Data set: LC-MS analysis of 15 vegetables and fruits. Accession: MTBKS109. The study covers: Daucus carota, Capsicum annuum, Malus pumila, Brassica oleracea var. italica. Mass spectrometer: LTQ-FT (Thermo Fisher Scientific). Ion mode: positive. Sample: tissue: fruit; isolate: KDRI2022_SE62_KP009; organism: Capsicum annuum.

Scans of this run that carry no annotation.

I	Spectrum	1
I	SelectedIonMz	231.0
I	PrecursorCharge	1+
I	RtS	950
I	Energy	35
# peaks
mz 222.7; ab 3161 / mz 221.7; ab 9999 /
mz 214.0; ab 3645 / mz 213.0; ab 9779 /
mz 212.1; ab 8822 / mz 202.4; ab 2544 /
mz 195.1; ab 2318 / mz 185.1; ab 3247 /
mz 184.1; ab 7538 / mz 183.2; ab 2485 /
mz 182.1; ab 1565 / mz 170.9; ab 7304 /
mz 139.0; ab 2832 / mz 104.9; ab 1770
$$$$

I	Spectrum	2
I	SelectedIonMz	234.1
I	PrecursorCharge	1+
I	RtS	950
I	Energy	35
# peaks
mz 224.8; ab 1651 / mz 217.2; ab 2605 /
mz 216.1; ab 9999 / mz 215.4; ab 2041 /
mz 206.0; ab 6352 / mz 198.2; ab 1931 /
mz 192.3; ab 1151 / mz 189.3; ab 1525 /
mz 188.0; ab 4375 / mz 158.2; ab 650 /
mz 146.0; ab 810 / mz 144.0; ab 1705 /
mz 130.0; ab 662 / mz 122.1; ab 698
$$$$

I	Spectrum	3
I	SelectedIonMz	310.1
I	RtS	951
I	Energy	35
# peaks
mz 292.1; ab 1268 / mz 291.2; ab 464 /
mz 213.9; ab 856 / mz 181.0; ab 697 /
mz 117.9; ab 9999
$$$$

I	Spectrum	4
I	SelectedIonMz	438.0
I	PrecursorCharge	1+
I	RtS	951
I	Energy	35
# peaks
mz 420.0; ab 783 / mz 419.0; ab 732 /
mz 394.0; ab 9999
$$$$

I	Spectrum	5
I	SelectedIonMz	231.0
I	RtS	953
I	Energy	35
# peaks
mz 222.3; ab 2629 / mz 213.1; ab 9999 /
mz 211.9; ab 2763 / mz 210.7; ab 1514 /
mz 202.7; ab 3169 / mz 189.0; ab 1131 /
mz 187.0; ab 1456 / mz 184.7; ab 1411 /
mz 183.2; ab 1265 / mz 158.9; ab 1095 /
mz 142.1; ab 1487 / mz 140.0; ab 1972 /
mz 114.9; ab 1055 / mz 114.2; ab 2636
$$$$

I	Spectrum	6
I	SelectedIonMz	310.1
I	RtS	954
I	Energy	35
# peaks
mz 292.0; ab 1345 / mz 213.9; ab 1051 /
mz 181.0; ab 635 / mz 117.9; ab 9999
$$$$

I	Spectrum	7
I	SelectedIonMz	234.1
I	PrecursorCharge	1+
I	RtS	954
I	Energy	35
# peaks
mz 225.1; ab 899 / mz 224.4; ab 442 /
mz 217.1; ab 1291 / mz 216.0; ab 9999 /
mz 206.0; ab 4755 / mz 199.2; ab 450 /
mz 198.1; ab 521 / mz 192.1; ab 668 /
mz 188.0; ab 1804 / mz 158.0; ab 469 /
mz 143.9; ab 1059 / mz 137.6; ab 475 /
mz 87.8; ab 664
$$$$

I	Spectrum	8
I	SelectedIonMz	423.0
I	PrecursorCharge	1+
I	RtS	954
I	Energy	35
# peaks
mz 405.1; ab 9999 / mz 404.3; ab 1854 /
mz 386.2; ab 614 / mz 377.1; ab 489 /
mz 361.1; ab 548 / mz 317.0; ab 824 /
mz 231.0; ab 1134
$$$$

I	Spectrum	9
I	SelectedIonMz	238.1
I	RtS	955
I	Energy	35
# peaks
mz 223.1; ab 475 / mz 221.0; ab 2159 /
mz 220.0; ab 9999 / mz 210.2; ab 1828 /
mz 202.0; ab 906 / mz 196.0; ab 2076 /
mz 193.1; ab 728 / mz 191.9; ab 7841 /
mz 178.0; ab 1876 / mz 169.9; ab 3745 /
mz 167.1; ab 641 / mz 163.9; ab 776 /
mz 152.0; ab 601 / mz 142.0; ab 3684
$$$$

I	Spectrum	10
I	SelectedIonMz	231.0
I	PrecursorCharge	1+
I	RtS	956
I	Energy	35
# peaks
mz 214.1; ab 3730 / mz 213.1; ab 9999 /
mz 212.1; ab 5312 / mz 204.4; ab 3186 /
mz 202.0; ab 2861 / mz 201.3; ab 2505 /
mz 193.9; ab 4555 / mz 190.0; ab 2780 /
mz 189.2; ab 2346 / mz 175.2; ab 2754 /
mz 151.4; ab 1966 / mz 149.0; ab 3632 /
mz 141.0; ab 2113 / mz 86.9; ab 3205
$$$$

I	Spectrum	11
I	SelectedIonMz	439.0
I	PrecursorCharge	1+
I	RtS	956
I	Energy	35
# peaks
mz 420.9; ab 9999 / mz 403.0; ab 997 /
mz 376.9; ab 468 / mz 333.0; ab 796
$$$$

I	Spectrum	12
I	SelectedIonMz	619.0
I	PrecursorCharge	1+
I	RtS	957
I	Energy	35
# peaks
mz 600.8; ab 643 / mz 439.0; ab 2688 /
mz 427.0; ab 9999 / mz 409.0; ab 452
$$$$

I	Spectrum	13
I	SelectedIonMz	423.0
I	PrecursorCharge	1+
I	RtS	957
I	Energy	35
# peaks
mz 405.1; ab 9999 / mz 404.4; ab 4035 /
mz 387.1; ab 742 / mz 386.0; ab 1027 /
mz 377.1; ab 955 / mz 362.8; ab 633 /
mz 361.0; ab 1218 / mz 358.8; ab 644 /
mz 342.9; ab 430 / mz 325.0; ab 595 /
mz 316.9; ab 1529 / mz 231.0; ab 754
$$$$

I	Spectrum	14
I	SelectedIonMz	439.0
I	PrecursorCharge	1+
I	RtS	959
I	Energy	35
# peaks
mz 420.9; ab 9999 / mz 402.9; ab 956 /
mz 376.9; ab 521 / mz 333.0; ab 687
$$$$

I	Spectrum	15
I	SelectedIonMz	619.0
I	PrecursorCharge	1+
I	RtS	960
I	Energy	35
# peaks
mz 600.8; ab 865 / mz 439.0; ab 1888 /
mz 427.0; ab 9999
$$$$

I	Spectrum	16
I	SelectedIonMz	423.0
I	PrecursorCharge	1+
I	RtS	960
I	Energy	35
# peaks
mz 405.2; ab 9999 / mz 404.5; ab 6069 /
mz 386.2; ab 989 / mz 377.2; ab 953 /
mz 363.1; ab 596 / mz 361.0; ab 1455 /
mz 327.0; ab 1477 / mz 316.9; ab 1012 /
mz 260.2; ab 454 / mz 231.0; ab 1191
$$$$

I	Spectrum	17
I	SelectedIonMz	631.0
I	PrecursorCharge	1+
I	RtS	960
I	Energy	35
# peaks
mz 614.2; ab 1052 / mz 597.6; ab 745 /
mz 535.7; ab 748 / mz 534.0; ab 434 /
mz 491.6; ab 679 / mz 489.4; ab 490 /
mz 469.8; ab 470 / mz 440.1; ab 9999 /
mz 439.0; ab 9384 / mz 421.5; ab 1579 /
mz 417.1; ab 414 / mz 336.0; ab 852 /
mz 304.9; ab 749 / mz 219.2; ab 884
$$$$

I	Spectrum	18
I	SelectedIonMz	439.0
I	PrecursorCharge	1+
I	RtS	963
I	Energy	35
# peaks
mz 420.9; ab 9999 / mz 403.0; ab 1112 /
mz 395.1; ab 437 / mz 376.9; ab 548 /
mz 333.1; ab 675
$$$$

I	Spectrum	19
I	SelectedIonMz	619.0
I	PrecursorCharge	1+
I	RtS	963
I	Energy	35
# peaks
mz 438.9; ab 2585 / mz 427.0; ab 9999
$$$$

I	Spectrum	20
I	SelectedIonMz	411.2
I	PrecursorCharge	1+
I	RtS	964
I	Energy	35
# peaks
mz 393.0; ab 9999 / mz 364.9; ab 887 /
mz 349.0; ab 458 / mz 346.9; ab 705 /
mz 321.0; ab 826 / mz 219.1; ab 992
$$$$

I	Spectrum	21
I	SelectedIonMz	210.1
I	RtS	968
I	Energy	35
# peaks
mz 192.8; ab 9999 / mz 174.9; ab 633
$$$$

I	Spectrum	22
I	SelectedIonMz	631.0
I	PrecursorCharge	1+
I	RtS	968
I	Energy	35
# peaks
mz 439.0; ab 9999 / mz 421.1; ab 927
$$$$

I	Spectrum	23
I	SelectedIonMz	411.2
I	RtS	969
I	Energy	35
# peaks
mz 393.1; ab 9999 / mz 391.1; ab 537 /
mz 375.0; ab 516 / mz 365.0; ab 781 /
mz 348.8; ab 727 / mz 347.1; ab 478 /
mz 320.9; ab 1072 / mz 219.1; ab 1543
$$$$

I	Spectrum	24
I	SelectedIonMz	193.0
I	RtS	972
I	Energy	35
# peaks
mz 174.9; ab 9999 / mz 146.8; ab 1183
$$$$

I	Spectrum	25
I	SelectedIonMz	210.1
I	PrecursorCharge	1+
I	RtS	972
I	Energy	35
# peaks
mz 192.9; ab 9999 / mz 174.9; ab 680
$$$$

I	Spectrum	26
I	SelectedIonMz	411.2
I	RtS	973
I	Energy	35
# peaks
mz 393.0; ab 9999 / mz 349.0; ab 547 /
mz 347.0; ab 411 / mz 321.0; ab 1200 /
mz 319.1; ab 416 / mz 291.0; ab 450 /
mz 219.1; ab 2311
$$$$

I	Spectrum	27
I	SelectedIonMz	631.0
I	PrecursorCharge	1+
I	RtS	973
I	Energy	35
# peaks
mz 533.0; ab 738 / mz 439.0; ab 9999 /
mz 420.9; ab 925
$$$$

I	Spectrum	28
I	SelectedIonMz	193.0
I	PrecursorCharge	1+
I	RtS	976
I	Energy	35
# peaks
mz 174.8; ab 9999 / mz 156.9; ab 727 /
mz 146.8; ab 1780
$$$$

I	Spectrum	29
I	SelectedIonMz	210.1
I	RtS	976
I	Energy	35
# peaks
mz 192.9; ab 9999 / mz 175.0; ab 637
$$$$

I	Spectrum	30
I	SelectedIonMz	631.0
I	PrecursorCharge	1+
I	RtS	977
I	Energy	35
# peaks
mz 438.9; ab 9999 / mz 421.1; ab 862
$$$$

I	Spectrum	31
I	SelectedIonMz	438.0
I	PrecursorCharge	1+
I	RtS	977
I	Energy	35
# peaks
mz 419.9; ab 815 / mz 419.0; ab 747 /
mz 393.9; ab 9999
$$$$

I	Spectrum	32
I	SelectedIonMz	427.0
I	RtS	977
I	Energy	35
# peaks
mz 408.9; ab 6777 / mz 390.9; ab 1135 /
mz 383.1; ab 513 / mz 366.9; ab 6757 /
mz 336.9; ab 9999 / mz 319.0; ab 8949 /
mz 307.0; ab 6078 / mz 298.0; ab 842
$$$$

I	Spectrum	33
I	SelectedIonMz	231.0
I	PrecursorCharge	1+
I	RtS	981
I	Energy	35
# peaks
mz 214.3; ab 1205 / mz 213.1; ab 9999 /
mz 212.1; ab 2037 / mz 210.9; ab 1404 /
mz 207.3; ab 918 / mz 202.9; ab 1337 /
mz 184.5; ab 2622 / mz 168.9; ab 1063 /
mz 140.0; ab 1262 / mz 126.8; ab 1209 /
mz 125.0; ab 2368 / mz 115.9; ab 1772 /
mz 70.8; ab 1094 / mz 69.8; ab 922
$$$$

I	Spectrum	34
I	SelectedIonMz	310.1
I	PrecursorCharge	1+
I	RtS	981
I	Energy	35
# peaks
mz 292.1; ab 1399 / mz 291.1; ab 727 /
mz 181.0; ab 608 / mz 117.9; ab 9999
$$$$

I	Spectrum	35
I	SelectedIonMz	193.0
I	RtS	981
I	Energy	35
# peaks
mz 174.8; ab 9999 / mz 156.9; ab 763 /
mz 146.8; ab 1512
$$$$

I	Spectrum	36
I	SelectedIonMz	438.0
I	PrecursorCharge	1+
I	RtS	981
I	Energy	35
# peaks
mz 420.0; ab 719 / mz 419.0; ab 890 /
mz 394.0; ab 9999
$$$$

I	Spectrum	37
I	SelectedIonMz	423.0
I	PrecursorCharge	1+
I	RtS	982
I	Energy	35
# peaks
mz 405.0; ab 9999 / mz 404.4; ab 3657 /
mz 387.1; ab 838 / mz 386.1; ab 526 /
mz 377.1; ab 935 / mz 369.1; ab 426 /
mz 363.1; ab 1609 / mz 361.1; ab 608 /
mz 318.9; ab 431 / mz 317.1; ab 710 /
mz 205.1; ab 702
$$$$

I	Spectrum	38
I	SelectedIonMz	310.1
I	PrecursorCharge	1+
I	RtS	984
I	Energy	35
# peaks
mz 292.2; ab 1274 / mz 291.1; ab 609 /
mz 181.0; ab 810 / mz 118.0; ab 9999
$$$$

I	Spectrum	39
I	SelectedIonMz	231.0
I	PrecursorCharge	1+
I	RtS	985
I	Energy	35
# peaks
mz 215.1; ab 1760 / mz 213.2; ab 9999 /
mz 212.0; ab 4599 / mz 203.1; ab 4890 /
mz 195.2; ab 2178 / mz 185.1; ab 3249 /
mz 183.9; ab 1992 / mz 175.1; ab 1361 /
mz 169.2; ab 2693 / mz 168.1; ab 1493 /
mz 166.0; ab 2051 / mz 158.8; ab 1442 /
mz 139.8; ab 2071 / mz 126.9; ab 2107
$$$$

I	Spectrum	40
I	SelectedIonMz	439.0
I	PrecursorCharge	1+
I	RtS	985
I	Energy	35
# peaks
mz 420.9; ab 9999 / mz 403.0; ab 1077 /
mz 394.0; ab 871 / mz 376.9; ab 405 /
mz 333.0; ab 749
$$$$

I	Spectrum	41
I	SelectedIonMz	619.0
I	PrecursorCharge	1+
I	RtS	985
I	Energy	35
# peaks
mz 600.6; ab 882 / mz 439.1; ab 1844 /
mz 427.0; ab 9999 / mz 409.1; ab 512
$$$$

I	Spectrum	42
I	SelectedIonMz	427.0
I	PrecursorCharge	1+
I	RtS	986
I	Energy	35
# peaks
mz 409.0; ab 8378 / mz 391.1; ab 1553 /
mz 366.9; ab 5454 / mz 336.8; ab 9999 /
mz 319.0; ab 8280 / mz 306.9; ab 6655 /
mz 298.0; ab 835
$$$$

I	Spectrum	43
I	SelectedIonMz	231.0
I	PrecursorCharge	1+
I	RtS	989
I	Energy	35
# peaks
mz 213.0; ab 9999 / mz 212.0; ab 4616 /
mz 202.6; ab 2778 / mz 195.0; ab 1246 /
mz 187.0; ab 1428 / mz 185.0; ab 3979 /
mz 168.9; ab 1089 / mz 146.9; ab 1119 /
mz 143.0; ab 1424 / mz 140.0; ab 821 /
mz 126.8; ab 1830 / mz 120.8; ab 1113 /
mz 116.1; ab 1172 / mz 69.9; ab 1285
$$$$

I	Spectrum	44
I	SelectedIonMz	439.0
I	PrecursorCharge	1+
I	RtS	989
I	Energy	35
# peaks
mz 420.9; ab 9999 / mz 403.0; ab 1160 /
mz 393.9; ab 578 / mz 376.9; ab 534 /
mz 333.0; ab 826
$$$$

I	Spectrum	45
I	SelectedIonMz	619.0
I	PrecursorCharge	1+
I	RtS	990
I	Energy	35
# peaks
mz 600.4; ab 580 / mz 438.9; ab 3405 /
mz 427.0; ab 9999
$$$$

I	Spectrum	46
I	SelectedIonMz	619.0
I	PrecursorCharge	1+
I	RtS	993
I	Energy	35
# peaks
mz 600.5; ab 1153 / mz 439.0; ab 2099 /
mz 427.0; ab 9999
$$$$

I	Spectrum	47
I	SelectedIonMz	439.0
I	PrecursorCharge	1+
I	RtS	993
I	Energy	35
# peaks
mz 420.9; ab 9999 / mz 402.9; ab 956 /
mz 395.0; ab 411 / mz 394.0; ab 663 /
mz 377.0; ab 472 / mz 333.1; ab 694
$$$$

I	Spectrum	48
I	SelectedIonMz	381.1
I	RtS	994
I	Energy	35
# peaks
mz 363.0; ab 9999 / mz 345.2; ab 4484 /
mz 297.2; ab 998
$$$$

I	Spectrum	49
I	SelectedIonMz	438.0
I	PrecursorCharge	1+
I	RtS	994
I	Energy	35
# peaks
mz 420.0; ab 1082 / mz 418.9; ab 934 /
mz 393.9; ab 9999
$$$$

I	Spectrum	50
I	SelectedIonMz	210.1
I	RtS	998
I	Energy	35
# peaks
mz 192.8; ab 9999 / mz 174.9; ab 749
$$$$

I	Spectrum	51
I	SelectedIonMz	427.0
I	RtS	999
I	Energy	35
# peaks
mz 409.0; ab 7504 / mz 391.1; ab 1141 /
mz 366.9; ab 6664 / mz 336.8; ab 9999 /
mz 318.9; ab 7289 / mz 307.0; ab 6459 /
mz 298.2; ab 666
$$$$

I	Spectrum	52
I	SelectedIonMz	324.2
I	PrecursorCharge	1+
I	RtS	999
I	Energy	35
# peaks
mz 268.1; ab 9999
$$$$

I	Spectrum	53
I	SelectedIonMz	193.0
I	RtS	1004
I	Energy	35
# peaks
mz 174.8; ab 9999 / mz 156.9; ab 953 /
mz 146.8; ab 1848
$$$$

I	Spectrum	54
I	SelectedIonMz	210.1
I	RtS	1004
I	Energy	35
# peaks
mz 192.8; ab 9999 / mz 174.9; ab 593
$$$$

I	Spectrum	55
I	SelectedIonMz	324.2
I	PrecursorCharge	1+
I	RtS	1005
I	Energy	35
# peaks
mz 268.1; ab 9999
$$$$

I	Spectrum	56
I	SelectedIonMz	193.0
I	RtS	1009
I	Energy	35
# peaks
mz 174.9; ab 9999 / mz 156.9; ab 1022 /
mz 146.9; ab 1817
$$$$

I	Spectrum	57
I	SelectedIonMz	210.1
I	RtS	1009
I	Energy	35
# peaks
mz 192.8; ab 9999 / mz 174.9; ab 608
$$$$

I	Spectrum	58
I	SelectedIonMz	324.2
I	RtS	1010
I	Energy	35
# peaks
mz 268.1; ab 9999
$$$$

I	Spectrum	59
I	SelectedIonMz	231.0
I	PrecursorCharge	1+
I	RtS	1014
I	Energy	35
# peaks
mz 221.9; ab 4065 / mz 213.1; ab 8866 /
mz 212.0; ab 9999 / mz 203.2; ab 2656 /
mz 202.1; ab 1958 / mz 194.9; ab 4145 /
mz 186.8; ab 3178 / mz 184.9; ab 2793 /
mz 183.2; ab 3515 / mz 130.9; ab 1946 /
mz 126.9; ab 6108 / mz 115.9; ab 4592 /
mz 109.0; ab 2571 / mz 85.8; ab 2152
$$$$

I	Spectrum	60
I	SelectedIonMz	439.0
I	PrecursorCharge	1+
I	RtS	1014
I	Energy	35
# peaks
mz 420.9; ab 9999 / mz 403.0; ab 1124 /
mz 395.0; ab 455 / mz 394.0; ab 660 /
mz 377.1; ab 508 / mz 332.9; ab 603
$$$$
